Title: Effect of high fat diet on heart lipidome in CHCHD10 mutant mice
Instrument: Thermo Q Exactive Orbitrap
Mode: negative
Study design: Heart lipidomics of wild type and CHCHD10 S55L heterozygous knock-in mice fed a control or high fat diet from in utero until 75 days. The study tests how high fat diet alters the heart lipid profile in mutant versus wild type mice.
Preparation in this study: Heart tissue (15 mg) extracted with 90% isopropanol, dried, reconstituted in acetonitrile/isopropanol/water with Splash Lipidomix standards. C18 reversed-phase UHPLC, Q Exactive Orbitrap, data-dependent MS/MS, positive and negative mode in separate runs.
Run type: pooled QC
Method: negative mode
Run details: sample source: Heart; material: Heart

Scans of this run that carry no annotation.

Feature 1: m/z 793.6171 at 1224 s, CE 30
{"msms": {"255.2330": 10000, "256.2362": 4893, "283.2645": 3306, "733.5924": 2427, "284.2678": 1577, "330.2520": 1479, "329.2486": 1127, "331.2649": 862, "494.3623": 772, "78.9590": 755, "495.3645": 315, "732.5927": 280, "286.2626": 273, "405.2753": 251}}

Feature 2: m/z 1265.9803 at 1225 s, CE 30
{"msms": {"1129.7347": 10000, "424.1572": 9414, "1188.4247": 8789, "69.0428": 7681, "96.0486": 6802}}

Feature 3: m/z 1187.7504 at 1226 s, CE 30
{"msms": {"152.9957": 10000, "279.2327": 5264, "78.9590": 3201, "281.2486": 2642, "433.2355": 1515, "697.4772": 547, "415.2229": 461, "171.0063": 430, "96.9694": 419, "435.2492": 271, "279.2637": 122}}

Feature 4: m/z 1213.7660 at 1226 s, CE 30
{"msms": {"152.9957": 10000, "279.2328": 4177, "78.9588": 2537, "281.2491": 1753, "305.2482": 957, "433.2367": 598, "415.2254": 415, "307.2641": 408, "171.0065": 302, "96.9697": 237, "377.8965": 227, "981.3665": 213, "918.5402": 207, "328.7985": 198}}

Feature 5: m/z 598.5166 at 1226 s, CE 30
{"msms": {"61.9880": 10000, "330.9173": 221, "310.7254": 210, "443.8464": 199, "277.1962": 197, "205.9253": 188, "89.8592": 163}}

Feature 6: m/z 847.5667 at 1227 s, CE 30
{"msms": {"281.2486": 10000, "331.2645": 4707, "332.2671": 4526, "282.2523": 4392, "787.6055": 3545, "297.2793": 3225, "295.2648": 2438, "298.2841": 2147, "168.0432": 2137, "779.5812": 2030, "78.9589": 2007, "296.2681": 1407, "283.2651": 1354, "786.6234": 642}}

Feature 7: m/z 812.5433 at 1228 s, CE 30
{"msms": {"281.2482": 10000, "283.2653": 3911, "744.5534": 2512, "320.2350": 572, "504.3602": 562, "337.7288": 552, "123.9023": 538, "266.8284": 527, "255.9539": 507}}

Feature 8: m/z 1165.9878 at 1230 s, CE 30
{"msms": {"145.2562": 10000, "352.3167": 9644, "290.9787": 9180, "88.8893": 8857, "93.4524": 8506, "66.6301": 8403, "62.8230": 7173, "69.7341": 6968}}

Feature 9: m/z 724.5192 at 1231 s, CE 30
{"msms": {"115.9206": 10000, "158.9753": 3560, "116.9284": 235, "160.8929": 226, "100.9336": 225, "615.8993": 151, "61.9877": 145, "264.2218": 144, "99.0378": 143, "175.0177": 141, "103.8697": 136, "161.9416": 131}}

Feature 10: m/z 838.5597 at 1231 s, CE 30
{"msms": {"279.2322": 10000, "311.2928": 3188, "283.2654": 2585, "770.5637": 2435, "307.2650": 2186, "281.2488": 1666, "331.2646": 1556, "365.3179": 1299, "766.4109": 1149, "80.8719": 942, "64.9491": 908, "57.0163": 828, "55.0095": 797, "53.0760": 759}}

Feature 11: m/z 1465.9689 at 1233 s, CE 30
{"msms": {"1064.6466": 10000, "797.0400": 9751, "552.6418": 9653, "1109.8898": 9404, "321.8726": 9199, "260.0630": 9072, "156.8962": 9053, "96.9552": 8887, "72.9556": 7363}}

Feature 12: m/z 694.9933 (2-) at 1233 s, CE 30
{"msms": {"482.9048": 10000, "570.9601": 3298, "440.8510": 2803, "83.0502": 2759, "115.9205": 2517, "158.9758": 2151, "1041.2871": 2080, "1286.4897": 2008, "424.8610": 1991, "731.1368": 1738, "493.3359": 1644, "343.0898": 1602, "250.1770": 1542, "178.2361": 1453}}

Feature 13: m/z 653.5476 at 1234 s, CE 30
{"msms": {"61.9880": 10000, "253.7581": 169, "350.7807": 163, "273.7241": 156}}

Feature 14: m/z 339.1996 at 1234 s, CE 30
{"msms": {"339.1994": 10000, "183.0120": 728, "69.0989": 126, "50.0192": 119}}

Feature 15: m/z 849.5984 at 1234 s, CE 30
{"msms": {"61.9880": 10000, "331.2643": 2825, "332.2689": 2668, "781.5797": 815, "655.0648": 759, "281.2486": 753, "78.9591": 609, "430.1445": 583, "200.1697": 495}}

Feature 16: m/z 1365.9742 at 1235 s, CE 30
{"msms": {"91.8082": 10000, "1192.5834": 3362, "749.0194": 3281, "215.5472": 2737, "198.1812": 2546, "60.6490": 2175, "62.1391": 1981, "51.5944": 1895}}

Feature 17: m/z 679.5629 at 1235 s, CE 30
{"msms": {"61.9880": 10000, "112.9855": 5640, "68.9956": 2460, "490.9969": 254, "473.8682": 253, "609.5564": 233, "592.0047": 224}}

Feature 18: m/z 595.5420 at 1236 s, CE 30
{"msms": {"91.8053": 10000, "586.9869": 7271, "91.8103": 6948, "528.4896": 6597, "98.3027": 6030, "528.3263": 5903, "104.2909": 5742, "97.5398": 5581, "87.2231": 5527, "94.3776": 5122}}

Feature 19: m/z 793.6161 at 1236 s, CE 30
{"msms": {"255.2328": 10000, "329.2494": 5327, "283.2634": 4841, "256.2357": 4224, "284.2671": 4153, "733.5891": 3809, "330.2525": 3584, "331.2649": 1271, "279.2312": 919, "78.9589": 910, "140.0115": 787, "575.2650": 667, "285.2610": 628, "421.8771": 613}}

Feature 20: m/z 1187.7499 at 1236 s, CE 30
{"msms": {"152.9958": 10000, "279.2329": 5112, "78.9590": 2979, "281.2493": 2384, "433.2360": 890, "1063.8638": 536, "484.9136": 484, "252.2691": 458, "315.6640": 430, "96.9697": 415, "332.3211": 412, "53.9604": 364}}

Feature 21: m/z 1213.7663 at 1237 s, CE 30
{"msms": {"152.9956": 10000, "78.9590": 3811, "279.2331": 3416, "281.2488": 2104, "305.2489": 1227, "1106.3304": 704, "689.5740": 656, "1032.9391": 626, "1049.8286": 602, "213.1391": 591, "377.1378": 533, "433.2377": 517, "98.1103": 461, "51.9037": 450}}

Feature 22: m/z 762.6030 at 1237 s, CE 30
{"msms": {"255.2329": 10000, "702.5755": 1415, "462.4808": 375, "156.8951": 344, "135.8627": 315, "257.7774": 309, "305.6912": 305, "82.9459": 273}}

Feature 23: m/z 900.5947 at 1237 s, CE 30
{"msms": {"112.9854": 10000, "246.2834": 739, "651.1399": 700, "660.1069": 676, "577.4049": 666, "70.9060": 605, "110.9887": 598}}

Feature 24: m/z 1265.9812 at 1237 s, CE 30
{"msms": {"613.5979": 10000, "361.2983": 8564, "426.5174": 8511, "762.4599": 8242, "81.0244": 7856, "178.0443": 7690}}

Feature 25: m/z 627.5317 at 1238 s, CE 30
{"msms": {"61.9880": 10000}}

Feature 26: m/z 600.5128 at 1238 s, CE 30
{"msms": {"61.9879": 10000, "197.9544": 4941, "213.2596": 4714, "76.9625": 4514, "104.9086": 4512, "52.0179": 3657}}

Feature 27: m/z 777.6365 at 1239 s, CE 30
{"msms": {"186.0771": 10000, "331.2647": 1123, "142.0874": 716, "303.2331": 605, "329.2492": 504, "124.0766": 282, "168.0670": 231, "140.0114": 199, "330.2508": 191, "78.9589": 181, "464.3076": 172, "196.0386": 161, "510.3282": 151, "395.2890": 136}}

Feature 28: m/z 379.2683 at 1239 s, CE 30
{"msms": {"311.1688": 10000, "333.2637": 3420, "264.7292": 2668, "80.8878": 2566, "203.0108": 2537, "320.2575": 2290}}

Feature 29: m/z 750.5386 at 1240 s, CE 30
{"msms": {"115.9206": 10000, "158.9754": 4590, "303.2331": 2269, "331.2649": 707, "750.5383": 560, "464.3122": 279, "100.9333": 207, "259.2429": 202, "503.4544": 159, "272.0782": 156, "77.9639": 155, "551.6284": 154, "193.1538": 149, "116.9292": 144}}

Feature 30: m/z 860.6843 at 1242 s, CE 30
{"msms": {"309.2798": 10000, "283.2643": 3965, "800.6212": 2710, "281.2486": 1882, "78.9589": 1462, "168.0429": 1256, "255.2330": 764, "311.2956": 686, "337.3110": 552, "310.2821": 400, "224.0683": 298, "801.6183": 249, "508.3377": 217, "799.6553": 209}}
